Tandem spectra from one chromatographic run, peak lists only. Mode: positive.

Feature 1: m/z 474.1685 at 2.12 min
126.023 : 9,
127.031 : 31,
175.034 : 4,
185.097 : 100,
186.103 : 26,
187.096 : 3,
203.068 : 21,
204.074 : 3,
223.058 : 9,
230.093 : 13,
245.080 : 5,
430.178 : 78,
431.179 : 18,
474.167 : 50

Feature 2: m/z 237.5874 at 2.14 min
127.031 : 29,
175.038 : 19,
186.104 : 23,
187.037 : 8,
203.069 : 100,
204.072 : 12,
230.094 : 47,
231.099 : 6

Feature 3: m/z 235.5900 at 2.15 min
91.052 : 7,
126.022 : 9,
127.031 : 20,
170.078 : 9,
175.036 : 11,
183.078 : 11,
185.097 : 48,
186.103 : 33,
187.039 : 7,
203.069 : 100,
204.073 : 7,
210.065 : 6,
211.075 : 38,
224.097 : 14,
227.068 : 14,
229.085 : 24,
230.094 : 87,
231.095 : 10

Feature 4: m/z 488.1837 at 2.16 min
182.070 : 5,
183.079 : 5,
189.057 : 4,
201.094 : 5,
207.138 : 5,
211.072 : 5,
226.063 : 10,
241.084 : 18,
243.098 : 8,
273.055 : 5,
333.113 : 4,
367.111 : 69,
368.112 : 13,
383.105 : 4,
444.193 : 100,
445.194 : 33,
446.170 : 8,
488.185 : 43

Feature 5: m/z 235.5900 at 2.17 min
121.026 : 17,
126.022 : 50,
127.031 : 45,
153.070 : 16,
155.085 : 35,
169.064 : 15,
170.070 : 28,
181.063 : 18,
183.078 : 73,
185.098 : 100,
186.106 : 46,
203.069 : 73,
211.073 : 90,
212.077 : 32,
224.097 : 87,
227.072 : 33,
229.085 : 24,
230.095 : 32

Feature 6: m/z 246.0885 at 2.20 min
127.033 : 19,
128.060 : 20,
148.047 : 15,
175.038 : 93,
184.087 : 25,
185.097 : 49,
187.011 : 20,
187.043 : 12,
200.085 : 16,
202.101 : 46,
203.069 : 100,
211.077 : 17,
213.042 : 13,
217.080 : 18,
230.092 : 15,
236.090 : 13,
243.099 : 22,
246.088 : 32

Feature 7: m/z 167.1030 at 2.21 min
84.957 : 20,
93.070 : 6,
120.979 : 13,
125.987 : 19,
126.972 : 8,
143.995 : 8,
151.071 : 4,
152.039 : 10,
155.203 : 8,
161.025 : 9,
162.006 : 12,
163.013 : 5,
167.101 : 100

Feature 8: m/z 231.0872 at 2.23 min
109.028 : 14,
120.997 : 14,
128.028 : 15,
130.975 : 21,
158.058 : 22,
159.003 : 18,
159.074 : 13,
161.057 : 21,
173.016 : 13,
176.074 : 20,
179.019 : 13,
188.090 : 18,
202.114 : 14,
208.044 : 18,
209.018 : 15,
213.085 : 24,
222.085 : 35,
231.087 : 100

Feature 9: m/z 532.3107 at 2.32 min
85.066 : 4,
128.102 : 4,
135.083 : 4,
146.115 : 6,
176.037 : 4,
179.144 : 3,
203.070 : 6,
221.080 : 3,
222.074 : 6,
272.148 : 3,
283.062 : 3,
290.161 : 22,
291.162 : 5,
297.120 : 3,
308.169 : 7,
530.112 : 3,
530.144 : 3,
532.309 : 100

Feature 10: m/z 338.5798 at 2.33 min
85.028 : 68,
91.039 : 28,
129.053 : 23,
129.109 : 22,
147.037 : 36,
173.035 : 21,
225.114 : 21,
230.068 : 21,
242.966 : 26,
248.135 : 22,
263.074 : 21,
279.199 : 21,
295.064 : 27,
316.141 : 25,
318.069 : 48,
326.058 : 30,
327.068 : 100,
337.065 : 32

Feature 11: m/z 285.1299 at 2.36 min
114.062 : 5,
120.078 : 4,
129.053 : 6,
166.164 : 5,
199.023 : 5,
203.048 : 5,
203.070 : 6,
207.062 : 4,
211.966 : 6,
219.020 : 6,
220.047 : 5,
227.036 : 5,
237.031 : 6,
245.102 : 6,
254.034 : 8,
270.174 : 5,
278.095 : 6,
285.128 : 100

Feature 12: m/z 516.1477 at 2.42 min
127.038 : 5,
145.060 : 6,
173.079 : 15,
200.069 : 47,
201.068 : 8,
204.134 : 7,
206.080 : 15,
207.063 : 7,
218.079 : 55,
247.132 : 15,
344.114 : 21,
362.122 : 27,
363.115 : 8,
409.193 : 5,
498.142 : 34,
499.143 : 6,
513.190 : 8,
516.151 : 100

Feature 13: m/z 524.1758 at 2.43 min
85.027 : 4,
159.063 : 4,
176.067 : 7,
203.180 : 5,
204.065 : 48,
205.069 : 5,
207.066 : 5,
213.095 : 4,
228.061 : 3,
258.113 : 31,
259.117 : 8,
276.121 : 100,
277.121 : 17,
278.132 : 4,
279.135 : 4,
289.057 : 7,
350.078 : 3,
524.176 : 100

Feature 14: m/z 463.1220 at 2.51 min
151.037 : 38,
159.114 : 11,
169.098 : 19,
177.125 : 9,
207.062 : 12,
253.053 : 9,
313.074 : 15,
314.076 : 29,
327.082 : 15,
328.053 : 14,
343.081 : 51,
356.090 : 9,
373.096 : 12,
397.096 : 10,
427.105 : 21,
445.107 : 19,
461.145 : 16,
463.121 : 100

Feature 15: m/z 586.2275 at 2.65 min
147.042 : 6,
174.091 : 7,
175.037 : 14,
200.106 : 8,
207.063 : 33,
218.118 : 24,
219.120 : 5,
261.131 : 4,
336.137 : 3,
380.106 : 3,
380.170 : 100,
381.174 : 22,
382.173 : 3,
586.228 : 91

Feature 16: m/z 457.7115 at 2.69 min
84.043 : 30,
129.065 : 18,
129.098 : 22,
130.064 : 34,
147.045 : 22,
159.089 : 16,
195.074 : 20,
203.072 : 16,
226.121 : 24,
227.108 : 17,
266.124 : 31,
280.117 : 28,
356.141 : 18,
373.159 : 16,
379.669 : 24,
408.176 : 100,
408.680 : 84,
409.180 : 21

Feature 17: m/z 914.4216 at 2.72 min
147.046 : 12,
177.040 : 13,
198.123 : 13,
207.064 : 26,
220.082 : 17,
224.111 : 17,
226.116 : 24,
339.938 : 11,
369.156 : 12,
373.150 : 22,
462.185 : 13,
531.212 : 12,
657.980 : 12,
789.991 : 14,
815.353 : 13,
886.436 : 11,
912.363 : 12,
914.426 : 100

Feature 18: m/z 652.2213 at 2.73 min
105.034 : 16,
121.029 : 9,
145.047 : 15,
159.117 : 11,
175.037 : 13,
207.066 : 11,
224.105 : 100,
225.111 : 22,
242.118 : 65,
305.092 : 11,
332.053 : 12,
347.079 : 10,
369.115 : 11,
402.140 : 10,
461.150 : 11,
490.173 : 20,
579.614 : 9,
650.260 : 10

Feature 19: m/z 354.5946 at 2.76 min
119.049 : 14,
153.019 : 28,
161.034 : 11,
161.133 : 11,
177.047 : 12,
204.017 : 12,
205.085 : 11,
219.011 : 16,
221.033 : 11,
279.093 : 12,
303.085 : 62,
305.084 : 17,
313.058 : 12,
325.073 : 41,
334.083 : 70,
335.097 : 13,
343.090 : 100,
353.090 : 13

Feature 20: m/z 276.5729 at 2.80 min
124.987 : 15,
142.999 : 16,
147.041 : 25,
161.012 : 15,
175.037 : 30,
179.020 : 23,
189.054 : 11,
203.021 : 13,
203.072 : 14,
207.064 : 100,
213.041 : 17,
221.031 : 16,
222.044 : 37,
231.048 : 26,
234.949 : 16,
237.024 : 11,
256.060 : 56,
265.071 : 29

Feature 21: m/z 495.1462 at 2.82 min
127.040 : 9,
175.037 : 14,
176.041 : 13,
176.091 : 9,
177.053 : 37,
187.071 : 10,
189.048 : 11,
195.060 : 9,
207.065 : 16,
209.134 : 13,
219.010 : 10,
229.083 : 29,
245.088 : 11,
367.099 : 15,
409.107 : 55,
410.120 : 9,
419.128 : 9,
495.149 : 100

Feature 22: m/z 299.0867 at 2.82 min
98.973 : 14,
174.052 : 14,
175.033 : 14,
185.005 : 12,
186.052 : 14,
207.055 : 17,
221.044 : 16,
227.029 : 25,
231.066 : 12,
241.043 : 13,
244.063 : 24,
244.100 : 14,
256.068 : 19,
265.068 : 23,
272.053 : 27,
273.007 : 13,
280.093 : 16,
299.088 : 100

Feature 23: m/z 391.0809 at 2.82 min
152.072 : 10,
167.078 : 9,
175.037 : 22,
182.033 : 11,
186.062 : 10,
202.083 : 10,
213.014 : 10,
225.096 : 11,
227.034 : 22,
231.103 : 23,
247.048 : 9,
272.122 : 16,
294.097 : 12,
299.051 : 10,
300.062 : 14,
372.106 : 12,
389.132 : 12,
391.081 : 100

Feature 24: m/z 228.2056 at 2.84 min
156.135 : 29,
159.044 : 12,
163.031 : 12,
163.109 : 11,
171.032 : 21,
175.038 : 38,
175.989 : 11,
176.044 : 12,
183.146 : 100,
184.047 : 15,
186.072 : 13,
187.037 : 12,
187.070 : 11,
197.058 : 12,
199.017 : 12,
211.072 : 11,
213.056 : 13,
228.208 : 60

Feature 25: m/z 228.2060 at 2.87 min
127.039 : 12,
130.076 : 9,
149.056 : 10,
156.135 : 27,
170.062 : 9,
175.043 : 21,
183.110 : 10,
183.147 : 100,
185.061 : 11,
187.043 : 15,
187.956 : 10,
197.057 : 10,
207.094 : 11,
209.985 : 10,
213.054 : 22,
214.059 : 12,
216.060 : 12,
228.205 : 55

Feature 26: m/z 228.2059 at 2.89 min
116.989 : 17,
131.035 : 15,
133.101 : 15,
159.045 : 18,
159.074 : 23,
171.040 : 19,
172.043 : 15,
175.034 : 22,
176.040 : 22,
183.149 : 100,
184.149 : 17,
189.051 : 24,
194.089 : 18,
196.043 : 15,
211.079 : 52,
212.081 : 16,
213.053 : 39,
217.060 : 15

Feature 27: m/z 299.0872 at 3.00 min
125.032 : 10,
165.099 : 9,
175.972 : 8,
191.068 : 7,
204.060 : 7,
210.085 : 8,
211.074 : 7,
226.056 : 7,
227.028 : 10,
228.054 : 8,
244.051 : 8,
244.138 : 7,
258.054 : 9,
273.934 : 8,
279.262 : 10,
281.118 : 8,
292.116 : 8,
299.090 : 100

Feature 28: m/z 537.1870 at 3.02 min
154.080 : 11,
155.881 : 9,
176.068 : 38,
200.069 : 54,
207.065 : 38,
218.085 : 42,
228.037 : 9,
281.032 : 9,
298.107 : 10,
344.112 : 29,
362.121 : 42,
378.079 : 9,
399.742 : 11,
439.135 : 9,
479.153 : 13,
523.109 : 10,
535.180 : 15,
537.184 : 100

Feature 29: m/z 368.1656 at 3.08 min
133.098 : 9,
137.096 : 8,
149.099 : 8,
189.054 : 10,
203.072 : 11,
207.064 : 15,
219.018 : 8,
229.076 : 7,
230.096 : 21,
254.075 : 13,
255.040 : 9,
281.112 : 12,
283.103 : 22,
299.125 : 13,
350.155 : 18,
359.162 : 36,
359.658 : 24,
368.166 : 100

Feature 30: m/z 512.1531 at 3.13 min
163.036 : 7,
207.061 : 7,
224.112 : 6,
226.067 : 6,
241.083 : 6,
244.095 : 8,
263.093 : 5,
264.095 : 6,
289.050 : 12,
331.157 : 12,
367.110 : 14,
426.155 : 5,
468.162 : 25,
472.232 : 17,
509.160 : 5,
509.238 : 24,
510.240 : 9,
512.154 : 100

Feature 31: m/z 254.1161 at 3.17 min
101.058 : 8,
105.033 : 49,
106.036 : 8,
111.043 : 7,
117.049 : 11,
127.002 : 11,
165.091 : 7,
191.245 : 16,
211.104 : 6,
213.108 : 7,
222.000 : 7,
234.948 : 14,
236.946 : 10,
242.071 : 16,
249.059 : 11,
251.022 : 8,
252.061 : 7,
254.120 : 100

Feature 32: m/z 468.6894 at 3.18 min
130.064 : 17,
170.059 : 2,
201.161 : 4,
243.047 : 4,
271.050 : 8,
289.054 : 22,
304.080 : 27,
305.083 : 8,
342.139 : 3,
393.159 : 2,
395.650 : 4,
446.180 : 3,
454.681 : 5,
460.176 : 10,
460.681 : 5,
466.131 : 17,
467.116 : 3,
468.691 : 100

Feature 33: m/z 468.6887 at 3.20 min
130.064 : 10,
131.069 : 3,
201.163 : 2,
202.166 : 2,
289.048 : 3,
304.081 : 13,
381.651 : 2,
397.165 : 2,
424.164 : 2,
446.183 : 4,
449.212 : 2,
460.183 : 5,
460.679 : 3,
462.164 : 2,
466.136 : 10,
467.055 : 2,
467.144 : 2,
468.690 : 100

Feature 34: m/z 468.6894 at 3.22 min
107.052 : 5,
130.065 : 10,
199.147 : 5,
201.160 : 9,
207.065 : 4,
234.115 : 6,
289.049 : 6,
304.078 : 9,
396.181 : 4,
446.186 : 5,
457.695 : 5,
459.280 : 5,
460.687 : 9,
461.683 : 5,
465.671 : 6,
466.129 : 12,
467.139 : 7,
468.688 : 100

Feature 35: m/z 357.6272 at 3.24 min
127.034 : 21,
131.045 : 6,
159.041 : 6,
177.053 : 9,
186.103 : 32,
189.053 : 28,
190.061 : 6,
205.099 : 6,
230.095 : 100,
231.099 : 13,
255.107 : 9,
257.114 : 24,
265.087 : 6,
281.116 : 24,
282.119 : 10,
283.094 : 13,
299.126 : 37,
356.122 : 10

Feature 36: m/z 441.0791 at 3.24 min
85.029 : 4,
105.032 : 4,
125.060 : 4,
127.038 : 9,
159.000 : 5,
159.123 : 4,
175.042 : 4,
195.096 : 10,
196.105 : 6,
219.102 : 5,
229.033 : 4,
253.071 : 4,
257.037 : 4,
285.106 : 6,
303.118 : 7,
306.045 : 4,
421.180 : 4,
441.081 : 100

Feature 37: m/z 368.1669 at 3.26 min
127.032 : 51,
177.053 : 17,
186.107 : 38,
189.053 : 43,
205.018 : 9,
207.066 : 24,
230.094 : 100,
231.102 : 9,
257.114 : 9,
281.117 : 26,
283.106 : 9,
299.127 : 52,
300.133 : 15,
350.157 : 20,
358.157 : 13,
359.158 : 29,
359.668 : 22,
368.165 : 20

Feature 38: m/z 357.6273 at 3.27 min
95.056 : 14,
127.029 : 20,
128.033 : 19,
153.011 : 15,
186.109 : 38,
187.033 : 20,
187.115 : 15,
189.056 : 50,
203.030 : 21,
223.086 : 23,
230.098 : 100,
246.084 : 19,
257.119 : 38,
281.113 : 34,
283.095 : 15,
299.123 : 43,
300.136 : 23,
337.957 : 16

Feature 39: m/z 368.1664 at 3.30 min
127.033 : 16,
175.040 : 26,
177.050 : 17,
186.104 : 44,
189.052 : 35,
202.101 : 19,
203.070 : 100,
207.060 : 52,
230.097 : 65,
231.096 : 20,
245.077 : 25,
246.086 : 24,
257.111 : 22,
281.112 : 22,
283.102 : 15,
299.124 : 37,
359.151 : 25,
368.164 : 39

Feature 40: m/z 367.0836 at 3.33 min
107.084 : 10,
175.036 : 12,
186.105 : 22,
187.037 : 16,
189.052 : 42,
203.028 : 10,
203.070 : 100,
207.066 : 13,
230.094 : 63,
231.099 : 15,
245.080 : 25,
246.088 : 11,
257.116 : 24,
272.072 : 11,
277.170 : 10,
281.115 : 19,
299.127 : 42,
300.128 : 26

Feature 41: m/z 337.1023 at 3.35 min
173.136 : 10,
175.036 : 13,
188.113 : 10,
188.961 : 10,
189.001 : 10,
207.019 : 16,
217.057 : 11,
219.180 : 11,
224.102 : 10,
232.188 : 11,
241.099 : 11,
245.118 : 10,
275.162 : 16,
293.109 : 10,
297.121 : 9,
321.248 : 14,
335.100 : 9,
337.101 : 100

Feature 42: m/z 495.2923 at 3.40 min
133.100 : 19,
135.113 : 15,
145.988 : 15,
159.114 : 25,
177.051 : 15,
199.820 : 19,
231.097 : 25,
237.026 : 15,
299.032 : 18,
374.238 : 15,
391.250 : 32,
393.157 : 18,
417.258 : 22,
435.271 : 100,
436.280 : 35,
493.112 : 17,
493.165 : 20,
495.288 : 38

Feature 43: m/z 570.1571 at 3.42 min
130.048 : 18,
131.049 : 11,
147.043 : 39,
177.033 : 40,
179.049 : 11,
226.054 : 47,
275.049 : 31,
289.058 : 10,
295.110 : 10,
306.071 : 9,
329.066 : 11,
404.093 : 100,
405.096 : 21,
552.145 : 38,
553.151 : 12,
567.247 : 42,
568.241 : 22,
570.164 : 9

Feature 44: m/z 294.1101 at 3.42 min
122.100 : 7,
130.068 : 5,
134.059 : 10,
158.998 : 10,
159.030 : 6,
172.078 : 11,
174.086 : 5,
202.084 : 15,
208.133 : 6,
219.030 : 6,
226.081 : 9,
256.132 : 7,
273.056 : 6,
274.140 : 23,
275.144 : 12,
292.115 : 5,
292.149 : 13,
294.110 : 100

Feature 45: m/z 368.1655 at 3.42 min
97.030 : 8,
123.081 : 7,
177.021 : 10,
195.103 : 8,
207.067 : 8,
233.121 : 8,
245.060 : 9,
252.061 : 7,
263.057 : 10,
277.102 : 8,
314.056 : 7,
327.122 : 12,
349.141 : 8,
358.662 : 8,
359.162 : 7,
360.162 : 8,
366.150 : 11,
368.167 : 100

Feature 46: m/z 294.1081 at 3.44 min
162.055 : 6,
165.055 : 6,
172.076 : 7,
177.007 : 5,
192.042 : 6,
195.062 : 6,
202.093 : 14,
209.097 : 6,
211.014 : 6,
226.085 : 5,
237.015 : 6,
256.134 : 9,
259.140 : 5,
262.110 : 11,
265.075 : 7,
274.145 : 19,
275.146 : 14,
294.109 : 100

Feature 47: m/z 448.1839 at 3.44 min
85.030 : 10,
127.040 : 6,
135.083 : 5,
145.051 : 6,
176.069 : 5,
195.029 : 5,
229.084 : 6,
237.024 : 5,
242.115 : 21,
288.091 : 7,
288.132 : 7,
336.156 : 8,
337.158 : 7,
350.084 : 5,
358.150 : 5,
367.668 : 14,
389.154 : 5,
448.187 : 100

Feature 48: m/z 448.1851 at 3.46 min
85.028 : 33,
169.045 : 10,
175.035 : 5,
199.111 : 23,
203.070 : 18,
205.048 : 7,
209.096 : 5,
250.097 : 5,
255.136 : 8,
272.955 : 8,
288.117 : 7,
336.155 : 9,
357.177 : 5,
401.040 : 5,
405.149 : 5,
427.204 : 8,
446.166 : 5,
448.184 : 100

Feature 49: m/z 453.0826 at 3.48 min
175.034 : 7,
187.039 : 17,
188.040 : 4,
203.069 : 100,
204.074 : 18,
215.108 : 8,
245.050 : 6,
245.080 : 51,
246.084 : 6,
393.204 : 5,
411.217 : 5,
453.089 : 4

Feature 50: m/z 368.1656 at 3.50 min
85.027 : 4,
109.098 : 2,
119.086 : 3,
121.099 : 6,
127.037 : 5,
137.062 : 2,
163.110 : 2,
219.018 : 3,
237.022 : 2,
277.109 : 3,
287.137 : 5,
299.128 : 2,
350.154 : 10,
350.656 : 2,
351.155 : 2,
359.160 : 28,
359.663 : 9,
368.167 : 100

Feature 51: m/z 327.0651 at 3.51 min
131.041 : 4,
237.095 : 7,
239.076 : 5,
249.003 : 5,
249.053 : 5,
265.083 : 96,
266.085 : 10,
267.122 : 5,
269.084 : 9,
271.093 : 7,
272.060 : 4,
281.073 : 12,
283.084 : 7,
288.089 : 5,
299.115 : 5,
325.100 : 5,
325.246 : 4,
327.064 : 100

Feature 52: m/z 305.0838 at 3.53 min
79.054 : 5,
131.051 : 16,
158.994 : 5,
159.040 : 7,
161.095 : 6,
187.042 : 5,
189.052 : 19,
190.061 : 6,
199.037 : 6,
201.056 : 9,
205.051 : 6,
234.091 : 5,
243.102 : 100,
244.103 : 7,
245.118 : 6,
255.104 : 9,
256.105 : 6,
305.085 : 12

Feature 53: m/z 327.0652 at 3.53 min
136.069 : 15,
165.037 : 10,
165.134 : 14,
185.128 : 12,
201.052 : 10,
216.085 : 10,
219.126 : 10,
237.065 : 9,
237.175 : 9,
239.063 : 13,
251.228 : 9,
255.097 : 11,
265.082 : 100,
266.084 : 37,
295.057 : 10,
325.103 : 16,
325.167 : 21,
327.067 : 85

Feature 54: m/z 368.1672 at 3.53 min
91.038 : 13,
121.098 : 12,
145.053 : 17,
175.036 : 22,
208.062 : 12,
219.015 : 19,
219.070 : 13,
231.099 : 14,
233.077 : 18,
278.109 : 13,
283.093 : 16,
323.126 : 14,
326.121 : 12,
331.154 : 13,
341.364 : 12,
359.162 : 60,
359.659 : 16,
368.166 : 100

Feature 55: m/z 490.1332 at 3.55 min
145.049 : 4,
167.068 : 4,
189.093 : 4,
191.038 : 6,
203.034 : 8,
221.180 : 4,
227.064 : 4,
242.079 : 44,
243.085 : 5,
244.092 : 7,
245.079 : 100,
246.082 : 7,
410.162 : 6,
411.180 : 6,
456.167 : 4,
471.230 : 4,
487.223 : 5,
490.130 : 14

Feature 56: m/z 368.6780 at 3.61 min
130.078 : 12,
204.106 : 12,
207.060 : 15,
227.054 : 15,
230.083 : 12,
260.137 : 21,
262.129 : 15,
267.115 : 13,
279.093 : 12,
305.039 : 17,
332.671 : 30,
346.657 : 38,
356.180 : 29,
358.155 : 19,
359.659 : 18,
360.160 : 13,
361.149 : 13,
368.677 : 100

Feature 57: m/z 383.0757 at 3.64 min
77.039 : 11,
95.048 : 10,
105.032 : 100,
106.039 : 4,
164.070 : 5,
221.082 : 5,
230.097 : 6,
237.025 : 5,
238.173 : 4,
261.043 : 4,
310.161 : 6,
320.129 : 6,
331.121 : 7,
361.174 : 4,
362.140 : 7,
369.174 : 4,
369.836 : 4,
383.074 : 35

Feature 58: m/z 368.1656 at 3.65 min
97.034 : 16,
145.055 : 14,
176.023 : 15,
243.067 : 25,
247.090 : 15,
247.130 : 14,
251.123 : 14,
259.094 : 22,
263.129 : 15,
274.112 : 22,
289.153 : 15,
345.133 : 15,
350.660 : 24,
358.155 : 16,
359.159 : 32,
360.170 : 30,
366.164 : 61,
368.168 : 100

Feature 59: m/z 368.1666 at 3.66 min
119.084 : 8,
132.062 : 8,
145.049 : 8,
179.105 : 11,
203.954 : 9,
219.107 : 7,
230.116 : 7,
242.203 : 7,
252.132 : 12,
271.118 : 8,
295.109 : 7,
313.156 : 8,
339.095 : 8,
351.136 : 8,
359.163 : 16,
359.655 : 13,
366.168 : 100,
368.167 : 36

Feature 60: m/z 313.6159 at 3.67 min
98.977 : 33,
116.987 : 30,
143.085 : 47,
149.059 : 52,
192.081 : 31,
206.093 : 24,
215.081 : 30,
221.133 : 37,
223.081 : 21,
229.095 : 100,
240.096 : 29,
250.106 : 21,
254.089 : 41,
259.111 : 55,
263.093 : 47,
271.118 : 31,
272.095 : 33,
302.102 : 26

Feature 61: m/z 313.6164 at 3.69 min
98.976 : 24,
145.100 : 18,
147.117 : 19,
153.005 : 30,
164.085 : 20,
217.082 : 29,
228.090 : 19,
229.100 : 100,
238.102 : 37,
240.090 : 22,
241.098 : 34,
245.114 : 25,
250.103 : 38,
254.091 : 26,
259.108 : 62,
263.094 : 69,
272.095 : 52,
284.097 : 23

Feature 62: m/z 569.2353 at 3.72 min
162.056 : 13,
185.091 : 29,
201.156 : 13,
222.103 : 15,
224.102 : 17,
242.113 : 42,
327.203 : 29,
355.198 : 24,
356.211 : 18,
357.220 : 15,
465.219 : 24,
466.238 : 32,
479.259 : 18,
484.246 : 15,
507.233 : 30,
567.165 : 18,
567.352 : 100,
569.239 : 58

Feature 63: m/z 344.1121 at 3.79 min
145.107 : 7,
256.098 : 7,
258.037 : 14,
259.107 : 7,
272.056 : 15,
274.068 : 7,
283.049 : 13,
286.030 : 8,
288.088 : 17,
289.089 : 10,
300.049 : 18,
301.052 : 20,
301.091 : 7,
316.082 : 9,
316.120 : 9,
317.109 : 6,
329.090 : 21,
344.112 : 100

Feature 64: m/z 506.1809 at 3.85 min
203.070 : 16,
227.068 : 6,
245.080 : 100,
246.083 : 16,
262.104 : 5,
263.095 : 3,
267.061 : 13

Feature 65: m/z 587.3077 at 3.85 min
119.084 : 10,
145.053 : 19,
145.099 : 29,
159.119 : 18,
162.134 : 10,
201.162 : 63,
202.166 : 10,
219.173 : 100,
231.048 : 14,
237.181 : 41,
238.188 : 22,
245.076 : 10,
267.059 : 14,
274.898 : 10,
365.242 : 15,
467.227 : 65,
468.232 : 14,
587.310 : 95

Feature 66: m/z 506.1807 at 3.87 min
127.035 : 4,
152.074 : 3,
187.039 : 5,
203.070 : 9,
203.179 : 9,
204.073 : 3,
212.047 : 7,
221.197 : 4,
227.072 : 4,
245.007 : 4,
245.080 : 100,
246.084 : 6,
259.099 : 7,
262.105 : 13,
263.090 : 5,
267.063 : 17,
349.134 : 3,
463.216 : 3

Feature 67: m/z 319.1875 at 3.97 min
83.010 : 8,
151.100 : 8,
159.120 : 10,
170.107 : 8,
189.054 : 11,
207.008 : 10,
214.133 : 9,
227.035 : 9,
243.096 : 11,
259.167 : 20,
261.112 : 14,
272.110 : 13,
276.130 : 13,
294.104 : 11,
302.136 : 13,
305.169 : 9,
311.109 : 9,
319.187 : 100

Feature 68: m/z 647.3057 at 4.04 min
175.076 : 7,
211.139 : 6,
237.164 : 7,
305.148 : 6,
323.203 : 21,
339.192 : 7,
347.205 : 6,
365.212 : 6,
383.223 : 16,
407.222 : 19,
425.231 : 15,
443.241 : 26,
444.241 : 8,
469.260 : 8,
485.251 : 100,
486.252 : 17,
487.257 : 6,
647.307 : 40

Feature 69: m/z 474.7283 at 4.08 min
127.038 : 5,
199.111 : 2,
242.103 : 2,
249.071 : 4,
318.140 : 3,
320.127 : 2,
335.651 : 3,
338.017 : 3,
353.168 : 3,
411.709 : 3,
451.732 : 2,
459.724 : 3,
460.226 : 4,
460.730 : 4,
465.721 : 16,
466.225 : 4,
467.721 : 3,
474.727 : 100

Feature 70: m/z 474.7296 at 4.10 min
147.045 : 2,
247.110 : 2,
249.081 : 2,
305.125 : 3,
309.156 : 2,
311.145 : 2,
339.161 : 2,
340.152 : 2,
402.187 : 3,
411.206 : 5,
424.122 : 2,
445.730 : 2,
451.728 : 3,
459.724 : 4,
460.733 : 4,
465.725 : 8,
467.739 : 3,
474.730 : 100

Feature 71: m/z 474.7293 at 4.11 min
152.071 : 1,
249.077 : 1,
305.115 : 1,
362.169 : 1,
367.679 : 1,
411.196 : 1,
445.722 : 1,
451.728 : 1,
459.730 : 3,
460.225 : 2,
460.733 : 2,
461.233 : 1,
465.720 : 6,
466.225 : 3,
466.728 : 1,
467.738 : 2,
473.212 : 1,
474.729 : 100

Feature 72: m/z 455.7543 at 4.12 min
86.096 : 100,
87.095 : 10,
159.037 : 9,
197.124 : 12,
233.125 : 19,
252.131 : 13,
315.197 : 11,
339.172 : 14,
341.147 : 9,
390.210 : 20,
399.197 : 11,
399.219 : 14,
406.727 : 11,
410.242 : 11,
415.137 : 11,
438.240 : 15,
453.166 : 10,
455.761 : 21

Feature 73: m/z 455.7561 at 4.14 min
86.096 : 100,
145.071 : 8,
155.081 : 10,
161.143 : 7,
195.116 : 10,
233.127 : 15,
242.112 : 7,
261.117 : 9,
273.819 : 10,
321.152 : 14,
339.167 : 25,
362.657 : 9,
390.202 : 8,
406.221 : 11,
410.231 : 12,
420.229 : 7,
438.232 : 22,
455.752 : 14

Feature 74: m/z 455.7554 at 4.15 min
86.095 : 100,
169.134 : 16,
176.077 : 19,
187.100 : 17,
219.173 : 22,
224.100 : 26,
225.112 : 20,
242.115 : 51,
252.135 : 32,
309.156 : 18,
321.157 : 20,
339.171 : 24,
370.875 : 17,
385.227 : 23,
410.238 : 29,
420.214 : 23,
438.235 : 29,
453.188 : 17

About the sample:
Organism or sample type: Citrus sinensis
Instrument: maXis 4G
Preparation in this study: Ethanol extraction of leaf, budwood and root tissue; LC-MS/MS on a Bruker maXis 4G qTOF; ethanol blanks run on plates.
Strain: Parson Brown scion
Genotype: rootstock Sour Orange
Health: Survivor
Disease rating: 2.5
Setting: orchard grove
Extract: ethanol
Material: Leaf
Dataset: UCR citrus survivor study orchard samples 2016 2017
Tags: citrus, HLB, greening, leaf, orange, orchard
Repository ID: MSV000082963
